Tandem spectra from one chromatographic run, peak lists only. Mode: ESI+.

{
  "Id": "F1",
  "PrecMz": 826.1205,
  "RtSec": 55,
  "peaks": [[188.073, 39], [189.075, 6], [193.053, 6], [205.066, 7], [205.097, 63], [287.951, 7], [288.913, 6], [540.004, 11], [553.009, 6], [558.002, 7], [558.261, 6], [600.756, 7], [621.969, 8], [622.028, 100], [623.034, 12], [643.976, 8], [644.011, 12], [672.105, 6]]
}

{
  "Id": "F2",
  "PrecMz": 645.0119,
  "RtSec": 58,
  "peaks": [[118.063, 47], [186.024, 49], [193.018, 51], [317.129, 53], [321.125, 46], [385.216, 49], [398.082, 53], [399.085, 44], [493.756, 60], [495.138, 68], [502.937, 42], [513.254, 56], [518.991, 53], [525.409, 42], [530.099, 44], [537.458, 42], [546.135, 60], [645.015, 100]]
}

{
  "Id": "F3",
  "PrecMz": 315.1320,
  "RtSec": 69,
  "peaks": [[80.050, 5], [99.060, 11], [105.031, 6], [123.061, 7], [149.061, 100], [150.066, 19], [185.011, 6], [189.047, 6], [229.157, 5], [233.913, 5], [248.905, 5], [250.940, 11], [253.070, 5], [264.237, 5], [265.010, 5], [304.914, 5], [311.983, 6], [313.213, 5]]
}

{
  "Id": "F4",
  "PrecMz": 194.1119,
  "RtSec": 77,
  "peaks": [[84.957, 21], [101.056, 17], [128.981, 25], [135.045, 100], [136.033, 19], [143.988, 34], [146.995, 28], [156.036, 26], [167.019, 23], [170.962, 26], [176.031, 16], [179.990, 31], [190.995, 35], [192.032, 25]]
}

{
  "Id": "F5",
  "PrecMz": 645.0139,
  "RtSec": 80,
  "peaks": [[105.034, 57], [306.895, 52], [338.110, 64], [353.433, 64], [405.196, 57], [434.860, 67], [476.174, 57], [492.424, 71], [499.397, 100], [524.563, 67], [537.607, 60], [542.011, 57], [544.440, 55], [567.671, 55], [581.954, 57], [583.833, 62], [592.267, 71], [622.033, 71]]
}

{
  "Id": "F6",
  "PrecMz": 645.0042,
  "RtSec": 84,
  "peaks": [[195.106, 55], [259.089, 100], [285.966, 67], [303.921, 83], [349.161, 75], [360.254, 52], [404.972, 65], [475.453, 73], [483.002, 83], [511.554, 80], [538.930, 52], [547.373, 100], [552.330, 77], [556.099, 90], [572.925, 65], [583.092, 92], [594.953, 55], [602.986, 62]]
}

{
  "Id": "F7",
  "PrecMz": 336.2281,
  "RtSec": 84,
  "peaks": [[141.055, 10], [148.977, 13], [178.086, 17], [203.039, 11], [206.116, 11], [219.101, 10], [219.170, 9], [231.744, 9], [239.123, 12], [278.923, 11], [289.015, 14], [297.336, 9], [306.900, 9], [311.135, 12], [318.975, 11], [332.211, 9], [333.657, 13], [336.224, 100]]
}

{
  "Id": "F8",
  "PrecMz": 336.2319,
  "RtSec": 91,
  "peaks": [[114.096, 11], [149.060, 26], [162.029, 10], [171.147, 14], [177.221, 15], [203.025, 10], [206.118, 87], [207.121, 17], [214.943, 10], [246.941, 13], [255.870, 14], [257.038, 10], [290.962, 10], [291.704, 11], [322.187, 13], [327.889, 11], [334.238, 12], [336.229, 100]]
}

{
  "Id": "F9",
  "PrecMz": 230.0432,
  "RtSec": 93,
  "peaks": [[86.094, 8], [89.056, 6], [95.089, 15], [116.077, 9], [136.074, 4], [142.964, 5], [149.114, 8], [154.036, 4], [162.981, 6], [182.123, 6], [206.916, 6], [212.090, 8], [219.013, 4], [221.020, 5], [230.046, 100]]
}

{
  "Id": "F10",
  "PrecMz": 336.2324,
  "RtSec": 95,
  "peaks": [[85.057, 11], [112.085, 7], [130.067, 11], [134.096, 11], [136.067, 7], [139.007, 12], [150.053, 7], [176.993, 8], [183.068, 11], [206.119, 100], [207.120, 25], [265.022, 12], [277.190, 8], [282.022, 12], [294.917, 7], [300.044, 14], [304.977, 9], [336.230, 98]]
}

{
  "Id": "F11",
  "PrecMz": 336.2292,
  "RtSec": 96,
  "peaks": [[114.091, 12], [130.064, 10], [175.025, 8], [206.118, 61], [210.042, 8], [236.031, 15], [240.982, 11], [254.156, 9], [254.996, 12], [257.043, 11], [264.023, 13], [273.027, 9], [282.030, 27], [283.030, 10], [293.911, 11], [296.912, 13], [300.032, 8], [336.233, 100]]
}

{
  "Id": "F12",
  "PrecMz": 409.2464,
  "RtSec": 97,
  "peaks": [[126.058, 12], [186.086, 10], [203.058, 9], [215.141, 51], [230.043, 23], [254.034, 11], [282.031, 29], [287.036, 12], [312.197, 28], [324.306, 9], [344.151, 12], [358.246, 13], [359.251, 9], [369.850, 11], [371.255, 13], [372.111, 11], [388.144, 10], [409.249, 100]]
}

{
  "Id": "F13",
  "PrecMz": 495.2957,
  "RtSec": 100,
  "peaks": [[129.139, 15], [156.123, 8], [181.088, 11], [182.091, 8], [239.106, 14], [258.151, 8], [303.002, 13], [356.123, 8], [359.002, 8], [383.065, 8], [385.173, 10], [404.956, 12], [432.417, 9], [435.912, 11], [450.092, 11], [465.022, 9], [465.088, 9], [495.299, 100]]
}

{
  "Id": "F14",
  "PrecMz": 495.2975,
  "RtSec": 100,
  "peaks": [[129.137, 11], [133.067, 6], [149.069, 9], [155.083, 7], [161.065, 10], [213.196, 6], [229.206, 10], [239.094, 8], [241.065, 8], [273.005, 8], [334.182, 8], [421.208, 6], [434.661, 6], [457.844, 6], [466.266, 10], [492.243, 6], [493.289, 12], [495.297, 100]]
}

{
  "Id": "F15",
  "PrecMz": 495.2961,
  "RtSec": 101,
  "peaks": [[108.078, 10], [129.138, 10], [155.116, 8], [229.203, 13], [247.994, 10], [253.088, 14], [266.893, 10], [267.097, 13], [314.928, 11], [315.150, 11], [350.136, 12], [376.893, 17], [389.130, 11], [402.206, 8], [434.934, 8], [437.288, 9], [489.985, 10], [495.301, 100]]
}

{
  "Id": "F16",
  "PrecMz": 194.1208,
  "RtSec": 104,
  "peaks": [[107.050, 6], [116.929, 6], [128.988, 7], [135.044, 29], [151.936, 6], [151.963, 11], [152.950, 5], [161.063, 10], [169.974, 6], [170.967, 6], [173.031, 6], [176.868, 6], [176.931, 6], [177.142, 6], [178.018, 8], [188.953, 6], [192.139, 8], [194.120, 100]]
}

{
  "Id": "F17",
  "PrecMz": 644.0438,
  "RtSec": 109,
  "peaks": [[83.085, 69], [139.058, 58], [325.404, 67], [359.089, 100], [398.046, 60], [413.019, 69], [419.051, 67], [472.717, 63], [479.540, 69], [483.549, 60], [493.582, 60], [503.479, 69], [525.554, 69], [547.596, 67], [552.703, 73], [563.304, 73], [578.681, 69], [640.341, 60]]
}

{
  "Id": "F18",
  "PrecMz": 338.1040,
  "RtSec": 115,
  "peaks": [[116.069, 16], [130.064, 100], [159.002, 16], [161.067, 20], [176.070, 13], [205.048, 16], [205.945, 23], [215.029, 20], [217.199, 13], [223.005, 14], [241.989, 19], [258.142, 15], [261.989, 14], [268.953, 14], [276.123, 17], [280.008, 12], [313.980, 16], [331.198, 14]]
}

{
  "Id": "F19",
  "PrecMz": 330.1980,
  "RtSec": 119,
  "peaks": [[86.099, 100], [110.076, 31], [120.086, 24], [130.083, 26], [145.058, 33], [149.060, 43], [150.069, 29], [155.004, 20], [156.078, 74], [169.134, 31], [182.085, 26], [183.150, 64], [211.140, 58], [226.140, 24], [255.143, 28], [270.959, 59], [273.079, 24], [274.163, 56]]
}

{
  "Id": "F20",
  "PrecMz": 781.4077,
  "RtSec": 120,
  "peaks": [[141.104, 8], [167.085, 11], [201.119, 8], [229.127, 15], [272.974, 10], [355.203, 9], [367.198, 17], [501.502, 8], [552.348, 10], [553.314, 12], [555.146, 12], [560.163, 8], [583.968, 9], [589.921, 9], [626.125, 9], [645.034, 11], [653.523, 8], [781.413, 100]]
}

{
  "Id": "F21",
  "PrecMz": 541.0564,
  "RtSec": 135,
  "peaks": [[156.012, 40], [220.268, 5], [227.249, 6], [271.034, 100], [272.036, 13], [273.030, 10], [335.124, 4], [363.007, 4], [397.383, 4], [409.048, 5], [447.346, 5]]
}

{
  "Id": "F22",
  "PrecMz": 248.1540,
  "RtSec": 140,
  "peaks": [[75.092, 6], [84.083, 10], [112.114, 17], [119.051, 11], [120.054, 10], [129.141, 21], [131.050, 7], [155.118, 36], [156.119, 6], [179.086, 12], [207.079, 6], [225.028, 7], [225.092, 100], [226.093, 24], [229.201, 28], [230.208, 7], [240.146, 8], [248.155, 64]]
}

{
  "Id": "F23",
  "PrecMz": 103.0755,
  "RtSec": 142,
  "peaks": [[75.042, 20], [85.065, 5], [86.088, 8], [88.024, 6], [90.020, 10], [97.027, 7], [99.868, 5], [103.077, 100]]
}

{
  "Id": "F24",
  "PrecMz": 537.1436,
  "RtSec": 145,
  "peaks": [[187.006, 9], [201.040, 5], [205.018, 14], [215.030, 5], [223.028, 63], [224.033, 7], [241.040, 66], [259.055, 9], [310.023, 6], [357.085, 5], [371.079, 89], [371.216, 5], [372.083, 10], [373.100, 5], [380.673, 6], [389.091, 100], [389.983, 5], [390.101, 5]]
}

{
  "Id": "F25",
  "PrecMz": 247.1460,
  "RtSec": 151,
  "peaks": [[84.964, 7], [96.083, 6], [98.100, 8], [112.110, 13], [113.115, 7], [119.050, 16], [129.139, 20], [146.034, 27], [155.117, 9], [167.157, 8], [198.047, 6], [210.102, 14], [213.048, 9], [229.203, 26], [230.128, 7], [239.237, 7], [243.938, 9], [247.143, 100]]
}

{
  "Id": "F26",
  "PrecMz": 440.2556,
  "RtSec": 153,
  "peaks": [[120.054, 8], [147.044, 35], [152.077, 10], [206.119, 47], [207.125, 29], [223.146, 15], [233.044, 12], [239.159, 8], [277.196, 28], [292.203, 9], [294.218, 45], [295.223, 18], [295.978, 11], [332.940, 8], [408.189, 8], [408.992, 10], [413.347, 10], [440.250, 100]]
}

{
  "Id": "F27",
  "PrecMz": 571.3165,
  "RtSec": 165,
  "peaks": [[176.884, 8], [206.119, 23], [277.192, 7], [282.976, 6], [283.029, 6], [341.996, 6], [342.975, 6], [352.047, 7], [358.015, 6], [360.027, 6], [360.227, 7], [386.267, 7], [408.035, 6], [411.951, 6], [495.432, 8], [502.123, 6], [519.351, 7], [569.314, 100]]
}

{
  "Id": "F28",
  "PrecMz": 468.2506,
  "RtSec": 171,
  "peaks": [[147.048, 14], [149.058, 7], [177.058, 17], [204.105, 17], [213.006, 6], [221.133, 9], [263.115, 5], [274.196, 13], [292.206, 17], [304.156, 5], [323.112, 10], [362.989, 5], [382.876, 9], [392.674, 5], [395.387, 6], [451.218, 6], [466.250, 6], [468.255, 100]]
}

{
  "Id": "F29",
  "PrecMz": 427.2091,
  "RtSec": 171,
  "peaks": [[118.085, 10], [176.101, 13], [220.104, 8], [250.141, 9], [250.949, 10], [259.121, 9], [266.129, 12], [278.104, 8], [303.134, 100], [304.142, 23], [315.007, 9], [316.940, 9], [335.058, 11], [353.051, 12], [358.240, 11], [373.243, 9], [425.199, 24], [427.211, 28]]
}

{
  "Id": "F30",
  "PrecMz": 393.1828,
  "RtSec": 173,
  "peaks": [[120.977, 7], [122.060, 8], [178.036, 6], [185.168, 7], [211.095, 6], [212.105, 12], [221.080, 7], [226.125, 17], [260.101, 6], [271.120, 79], [272.123, 14], [351.109, 8], [358.025, 11], [368.096, 6], [370.158, 7], [374.979, 7], [383.160, 8], [393.182, 100]]
}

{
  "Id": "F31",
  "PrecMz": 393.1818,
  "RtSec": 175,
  "peaks": [[124.078, 5], [132.089, 5], [140.075, 5], [165.072, 5], [194.074, 5], [196.071, 4], [211.103, 7], [212.107, 10], [226.124, 22], [227.127, 14], [271.122, 100], [271.247, 4], [272.125, 35], [331.014, 8], [337.206, 7], [360.026, 4], [378.443, 5], [393.180, 86]]
}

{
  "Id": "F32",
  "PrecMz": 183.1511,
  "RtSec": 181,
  "peaks": [[85.064, 16], [140.986, 5], [141.960, 13], [143.938, 6], [155.122, 5], [156.139, 100], [156.980, 4], [157.148, 9], [158.149, 6], [159.969, 16], [183.151, 51]]
}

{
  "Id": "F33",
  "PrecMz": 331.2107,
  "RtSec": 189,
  "peaks": [[149.061, 17], [153.015, 8], [208.970, 8], [216.027, 8], [217.056, 12], [220.954, 9], [223.846, 7], [230.090, 8], [230.970, 7], [235.221, 7], [272.052, 8], [272.092, 7], [289.145, 10], [300.999, 8], [314.284, 7], [329.193, 17], [329.678, 7], [331.210, 100]]
}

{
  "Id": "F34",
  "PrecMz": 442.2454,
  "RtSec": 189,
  "peaks": [[147.042, 16], [176.898, 12], [199.159, 12], [213.102, 10], [214.119, 11], [250.144, 15], [256.138, 9], [267.166, 19], [273.135, 16], [274.136, 10], [310.191, 9], [318.132, 12], [318.168, 100], [319.168, 10], [321.151, 10], [399.991, 10], [408.670, 10], [442.246, 61]]
}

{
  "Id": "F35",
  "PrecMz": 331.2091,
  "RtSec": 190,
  "peaks": [[74.931, 7], [149.063, 21], [150.061, 6], [171.141, 7], [173.009, 5], [207.018, 9], [237.928, 6], [245.041, 6], [245.088, 8], [258.124, 8], [271.083, 5], [271.209, 5], [286.144, 6], [290.975, 6], [299.984, 6], [323.157, 8], [329.196, 11], [331.211, 100]]
}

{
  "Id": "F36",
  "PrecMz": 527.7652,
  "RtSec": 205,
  "peaks": [[133.083, 5], [177.057, 8], [236.976, 5], [289.091, 5], [309.037, 6], [312.802, 5], [337.133, 5], [339.140, 5], [417.077, 5], [441.464, 7], [443.481, 6], [443.533, 7], [468.541, 5], [479.407, 6], [485.738, 6], [495.988, 6], [518.758, 7], [527.762, 100]]
}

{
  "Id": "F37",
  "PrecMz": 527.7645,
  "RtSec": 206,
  "peaks": [[254.164, 7], [269.152, 7], [271.060, 8], [299.079, 6], [387.073, 6], [402.927, 6], [410.139, 7], [415.282, 7], [447.042, 8], [448.671, 6], [456.186, 7], [462.237, 9], [464.673, 7], [477.103, 7], [513.117, 6], [518.761, 6], [524.969, 7], [527.764, 100]]
}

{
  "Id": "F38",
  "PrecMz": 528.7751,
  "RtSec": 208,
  "peaks": [[142.943, 5], [147.118, 10], [152.108, 6], [177.047, 6], [215.141, 6], [223.101, 7], [237.061, 7], [285.153, 5], [300.011, 5], [310.019, 5], [325.970, 6], [386.186, 6], [415.774, 7], [440.228, 6], [446.260, 7], [460.048, 5], [510.245, 6], [528.769, 100]]
}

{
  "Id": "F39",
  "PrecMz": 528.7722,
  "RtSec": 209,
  "peaks": [[127.039, 2], [145.047, 2], [159.118, 2], [161.138, 5], [183.115, 2], [295.105, 3], [409.490, 2], [417.354, 2], [447.768, 2], [457.215, 5], [457.713, 3], [469.549, 2], [479.137, 3], [509.152, 2], [519.768, 3], [520.771, 2], [526.126, 2], [528.773, 100]]
}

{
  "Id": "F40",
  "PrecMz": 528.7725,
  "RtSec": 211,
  "peaks": [[115.040, 2], [159.119, 2], [161.133, 2], [240.973, 1], [241.069, 2], [257.192, 1], [383.230, 1], [416.354, 2], [448.240, 2], [451.653, 1], [457.213, 2], [479.146, 1], [488.598, 1], [492.973, 1], [510.171, 1], [519.767, 4], [520.266, 1], [528.773, 100]]
}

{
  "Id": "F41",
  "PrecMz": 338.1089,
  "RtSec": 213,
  "peaks": [[124.078, 23], [149.016, 33], [164.111, 21], [175.009, 20], [186.988, 36], [194.005, 18], [197.162, 26], [224.073, 29], [237.071, 26], [249.887, 18], [261.198, 28], [285.070, 22], [289.221, 35], [290.129, 46], [295.170, 18], [319.132, 18], [331.215, 19], [338.108, 100]]
}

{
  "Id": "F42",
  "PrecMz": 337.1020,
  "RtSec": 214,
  "peaks": [[166.090, 3], [198.028, 2], [208.092, 2], [217.004, 3], [231.987, 3], [243.005, 3], [244.167, 2], [247.092, 2], [248.974, 3], [254.058, 3], [256.960, 3], [269.123, 3], [276.094, 4], [279.038, 3], [306.297, 3], [309.089, 3], [324.139, 6], [337.106, 100]]
}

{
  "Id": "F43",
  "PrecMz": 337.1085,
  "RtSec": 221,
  "peaks": [[100.990, 3], [121.097, 3], [136.000, 3], [157.107, 3], [185.038, 3], [209.071, 3], [217.130, 4], [219.937, 3], [221.065, 3], [239.099, 3], [251.025, 3], [257.098, 3], [281.943, 3], [322.142, 3], [324.143, 11], [332.907, 3], [333.144, 3], [337.106, 100]]
}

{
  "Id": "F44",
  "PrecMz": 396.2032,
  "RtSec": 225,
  "peaks": [[149.105, 5], [171.119, 4], [199.095, 10], [212.083, 8], [213.112, 6], [218.996, 5], [220.031, 4], [226.127, 8], [233.202, 5], [255.112, 6], [257.104, 12], [272.128, 100], [273.133, 30], [309.160, 4], [332.990, 4]]
}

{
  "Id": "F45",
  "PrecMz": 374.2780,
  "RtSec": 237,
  "peaks": [[145.103, 7], [147.120, 6], [159.118, 7], [171.118, 5], [199.149, 5], [213.165, 9], [247.170, 5], [337.256, 4], [355.265, 100], [356.267, 27], [357.271, 5], [374.281, 7]]
}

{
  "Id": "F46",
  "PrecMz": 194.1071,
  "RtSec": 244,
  "peaks": [[89.063, 67], [120.052, 56], [130.053, 59], [131.949, 50], [135.044, 100], [137.094, 37], [149.087, 41], [157.087, 96], [162.074, 65], [179.065, 56], [183.016, 41], [188.954, 37], [189.840, 37], [190.952, 30]]
}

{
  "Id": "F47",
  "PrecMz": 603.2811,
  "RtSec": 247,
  "peaks": [[148.076, 33], [166.087, 100], [168.101, 10], [180.104, 13], [223.150, 12], [247.143, 9], [285.124, 24], [289.162, 17], [291.185, 14], [299.134, 9], [301.159, 24], [341.140, 10], [357.138, 20], [397.965, 13], [480.225, 10], [541.536, 12], [587.295, 14], [601.348, 10]]
}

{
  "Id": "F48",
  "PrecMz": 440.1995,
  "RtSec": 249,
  "peaks": [[125.064, 8], [145.030, 36], [177.056, 100], [179.067, 10], [186.081, 8], [206.072, 7], [216.044, 9], [237.028, 9], [238.041, 8], [293.043, 8], [301.161, 11], [308.069, 18], [330.147, 7], [353.040, 8], [391.290, 9], [391.903, 8], [394.020, 8], [407.701, 8]]
}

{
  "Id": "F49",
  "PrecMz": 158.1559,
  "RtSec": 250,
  "peaks": [[74.919, 6], [102.094, 20], [102.945, 6], [103.887, 3], [106.993, 11], [115.956, 5], [117.988, 5], [121.034, 4], [123.084, 4], [133.979, 4], [135.960, 4], [136.035, 3], [153.023, 3], [153.957, 4], [158.154, 100]]
}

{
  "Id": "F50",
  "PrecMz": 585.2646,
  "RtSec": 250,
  "peaks": [[299.139, 21], [302.180, 20], [330.155, 20], [331.171, 24], [343.166, 33], [344.175, 34], [346.195, 34], [347.189, 23], [360.203, 21], [393.209, 23], [404.191, 34], [406.223, 22], [462.206, 100], [463.214, 96], [464.216, 74], [465.227, 36], [530.264, 21], [585.273, 85]]
}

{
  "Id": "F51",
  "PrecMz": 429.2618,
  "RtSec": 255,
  "peaks": [[115.084, 7], [170.995, 8], [188.997, 8], [193.114, 7], [206.021, 7], [211.130, 8], [270.924, 7], [283.149, 7], [316.079, 13], [343.183, 8], [347.164, 8], [353.074, 8], [354.249, 10], [384.201, 7], [388.922, 8], [403.071, 8], [405.017, 8], [429.265, 100]]
}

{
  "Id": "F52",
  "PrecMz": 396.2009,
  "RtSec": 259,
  "peaks": [[107.048, 17], [151.171, 10], [152.070, 11], [188.101, 11], [212.107, 14], [228.923, 8], [229.136, 29], [259.154, 14], [271.146, 10], [280.963, 9], [289.154, 100], [290.158, 20], [295.090, 11], [333.140, 8], [336.023, 8], [349.057, 10], [350.336, 10], [396.206, 46]]
}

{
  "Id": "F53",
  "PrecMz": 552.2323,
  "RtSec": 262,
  "peaks": [[175.147, 12], [272.997, 11], [306.943, 13], [391.869, 9], [395.228, 41], [398.660, 9], [413.235, 50], [413.757, 14], [414.239, 13], [431.258, 24], [432.252, 21], [433.253, 12], [493.201, 16], [511.208, 56], [529.213, 100], [530.209, 32], [531.008, 12], [531.208, 21]]
}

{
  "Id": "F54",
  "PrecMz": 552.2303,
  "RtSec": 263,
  "peaks": [[149.133, 7], [157.019, 6], [245.089, 10], [269.105, 11], [339.207, 7], [395.221, 13], [396.231, 6], [413.238, 51], [414.239, 16], [429.232, 6], [431.250, 19], [451.258, 6], [493.193, 20], [502.261, 7], [511.203, 23], [529.218, 100], [530.215, 21], [531.212, 16]]
}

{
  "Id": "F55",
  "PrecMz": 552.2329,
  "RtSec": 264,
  "peaks": [[107.088, 10], [175.150, 9], [395.225, 9], [396.231, 11], [413.233, 35], [414.241, 20], [419.279, 14], [431.247, 20], [432.251, 17], [493.192, 23], [511.206, 38], [512.202, 13], [529.215, 100], [530.205, 11], [530.225, 17], [531.216, 23], [533.214, 8], [547.222, 8]]
}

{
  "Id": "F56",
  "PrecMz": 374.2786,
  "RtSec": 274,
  "peaks": [[159.116, 4], [213.164, 5], [227.181, 4], [239.182, 7], [245.153, 9], [254.202, 6], [337.258, 5], [355.265, 100], [356.269, 27], [374.276, 9]]
}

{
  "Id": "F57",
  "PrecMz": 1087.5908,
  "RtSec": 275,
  "peaks": [[111.042, 14], [129.053, 8], [130.068, 9], [195.100, 11], [213.115, 64], [214.115, 18], [231.122, 100], [232.126, 17], [255.232, 13], [257.104, 10], [306.694, 8], [341.133, 9], [341.163, 15], [377.182, 28], [378.186, 17], [385.144, 10], [419.294, 13], [505.225, 12]]
}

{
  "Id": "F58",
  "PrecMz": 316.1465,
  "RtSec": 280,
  "peaks": [[83.090, 6], [85.028, 7], [95.082, 7], [97.991, 8], [100.941, 6], [105.033, 25], [149.062, 100], [150.062, 7], [168.033, 10], [180.105, 27], [218.068, 6], [222.042, 8], [231.027, 8], [240.060, 24], [256.263, 11], [258.072, 8], [280.140, 7], [303.171, 19]]
}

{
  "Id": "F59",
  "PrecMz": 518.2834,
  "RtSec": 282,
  "peaks": [[107.088, 10], [353.159, 10], [395.233, 18], [401.350, 16], [407.216, 11], [413.241, 22], [414.249, 12], [431.251, 73], [432.250, 24], [433.258, 13], [449.257, 27], [450.270, 15], [467.265, 100], [468.267, 29], [471.272, 11], [477.253, 11], [481.303, 14], [495.264, 84]]
}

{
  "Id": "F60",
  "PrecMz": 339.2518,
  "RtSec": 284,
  "peaks": [[116.987, 5], [118.001, 7], [139.986, 6], [145.017, 5], [162.070, 5], [164.871, 5], [169.028, 6], [235.930, 6], [241.045, 6], [241.085, 6], [262.924, 8], [274.935, 6], [289.969, 6], [292.882, 5], [299.046, 8], [327.906, 7], [337.106, 100], [339.254, 74]]
}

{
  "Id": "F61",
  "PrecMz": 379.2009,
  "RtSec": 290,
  "peaks": [[120.044, 20], [148.075, 10], [191.106, 7], [196.949, 7], [224.938, 10], [225.100, 15], [229.924, 6], [240.128, 17], [263.030, 8], [289.914, 6], [301.152, 10], [309.919, 6], [313.206, 6], [321.996, 6], [337.717, 8], [357.229, 8], [377.150, 7], [379.204, 100]]
}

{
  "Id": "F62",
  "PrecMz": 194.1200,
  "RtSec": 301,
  "peaks": [[95.047, 30], [118.002, 10], [121.028, 18], [135.041, 14], [136.051, 6], [149.061, 17], [162.074, 9], [167.041, 5], [167.070, 100], [188.963, 6], [194.118, 81]]
}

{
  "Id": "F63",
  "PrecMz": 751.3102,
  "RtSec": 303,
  "peaks": [[157.021, 8], [259.980, 9], [262.129, 8], [314.982, 9], [326.086, 8], [338.272, 9], [347.106, 9], [369.206, 8], [380.984, 8], [437.140, 8], [437.194, 100], [438.196, 28], [497.501, 10], [540.882, 8], [651.870, 10], [668.389, 8], [717.185, 8], [723.714, 9]]
}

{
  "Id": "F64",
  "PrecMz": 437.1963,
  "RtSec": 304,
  "peaks": [[98.107, 4], [129.113, 4], [185.107, 4], [284.106, 3], [285.173, 4], [358.321, 4], [367.040, 5], [379.044, 4], [391.169, 4], [393.754, 5], [412.930, 4], [417.200, 4], [418.025, 5], [426.717, 3], [429.999, 4], [435.228, 5], [435.272, 6], [437.195, 100]]
}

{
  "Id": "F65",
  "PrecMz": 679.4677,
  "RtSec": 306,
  "peaks": [[133.093, 6], [264.272, 6], [295.991, 9], [299.148, 9], [322.223, 8], [348.113, 7], [393.186, 7], [407.867, 6], [412.192, 6], [423.651, 8], [431.517, 7], [436.091, 8], [440.106, 6], [529.083, 10], [555.196, 8], [571.543, 8], [635.929, 8], [679.466, 100]]
}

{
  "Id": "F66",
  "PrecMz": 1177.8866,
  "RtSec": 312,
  "peaks": [[339.273, 4], [357.280, 100], [358.283, 28], [375.292, 14], [785.594, 32], [786.598, 16], [787.601, 6]]
}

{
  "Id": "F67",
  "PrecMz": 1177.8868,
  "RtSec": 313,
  "peaks": [[215.179, 5], [339.270, 4], [357.281, 100], [358.282, 32], [375.293, 14], [785.594, 37], [786.594, 19], [787.616, 5]]
}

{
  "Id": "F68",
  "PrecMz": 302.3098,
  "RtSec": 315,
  "peaks": [[83.050, 9], [84.038, 7], [88.041, 8], [88.075, 10], [127.036, 9], [159.048, 11], [177.039, 10], [191.000, 7], [219.077, 12], [232.140, 13], [234.113, 10], [241.180, 7], [273.129, 8], [287.075, 7], [290.110, 8], [292.812, 9], [300.275, 10], [302.308, 100]]
}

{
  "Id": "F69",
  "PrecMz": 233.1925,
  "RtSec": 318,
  "peaks": [[76.971, 6], [154.945, 6], [155.003, 5], [157.056, 7], [162.994, 5], [201.049, 6], [204.930, 4], [206.034, 4], [209.067, 7], [211.136, 6], [217.164, 11], [217.999, 7], [222.949, 8], [222.974, 7], [228.959, 10], [229.031, 4], [231.040, 6], [233.191, 100]]
}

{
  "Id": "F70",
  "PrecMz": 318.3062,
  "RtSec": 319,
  "peaks": [[112.118, 10], [116.985, 10], [117.995, 10], [149.066, 11], [193.166, 8], [203.872, 10], [213.048, 9], [227.131, 11], [256.267, 8], [259.119, 9], [259.982, 12], [265.183, 12], [294.019, 8], [299.211, 14], [300.297, 10], [303.104, 19], [307.086, 12], [318.304, 100]]
}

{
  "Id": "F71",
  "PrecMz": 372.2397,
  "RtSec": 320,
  "peaks": [[85.030, 14], [178.044, 18], [190.170, 12], [200.013, 14], [209.127, 12], [251.124, 12], [268.268, 28], [282.275, 12], [282.312, 13], [328.958, 13], [340.173, 15], [341.189, 30], [342.074, 13], [356.217, 100], [357.220, 33], [358.221, 15], [370.223, 16], [370.299, 17]]
}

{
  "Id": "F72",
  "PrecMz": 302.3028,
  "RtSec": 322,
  "peaks": [[89.080, 9], [113.086, 7], [130.932, 9], [180.105, 8], [181.013, 6], [193.064, 7], [228.989, 8], [231.051, 6], [254.831, 8], [259.294, 8], [262.022, 9], [264.251, 7], [265.066, 7], [277.951, 7], [278.944, 7], [282.280, 15], [283.290, 15], [302.306, 100]]
}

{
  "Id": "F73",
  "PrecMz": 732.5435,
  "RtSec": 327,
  "peaks": [[140.071, 18], [175.134, 18], [184.076, 31], [203.119, 17], [228.973, 17], [282.095, 20], [291.220, 17], [313.201, 18], [401.029, 21], [415.187, 20], [417.194, 21], [464.224, 24], [523.994, 24], [579.444, 23], [645.524, 18], [663.047, 18], [704.526, 18], [732.546, 100]]
}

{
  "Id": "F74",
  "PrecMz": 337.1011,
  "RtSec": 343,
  "peaks": [[100.080, 44], [105.051, 32], [109.026, 47], [119.090, 51], [136.929, 51], [161.013, 40], [161.056, 35], [177.919, 46], [201.007, 31], [214.080, 46], [217.051, 31], [227.136, 31], [240.997, 40], [246.983, 50], [281.189, 38], [299.202, 37], [334.742, 47], [335.304, 100]]
}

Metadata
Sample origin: Homo sapiens
MS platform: impact
Preparation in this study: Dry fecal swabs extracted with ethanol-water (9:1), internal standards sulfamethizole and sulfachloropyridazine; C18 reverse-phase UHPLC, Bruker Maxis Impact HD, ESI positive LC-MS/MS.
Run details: time: day 18; method: C18 reverse phase, ESI positive, Maxis Impact HD; extract: ethanol-water (9:1); clinical group: healthy; material: feces
Title: Malawi Legume Study
Accession: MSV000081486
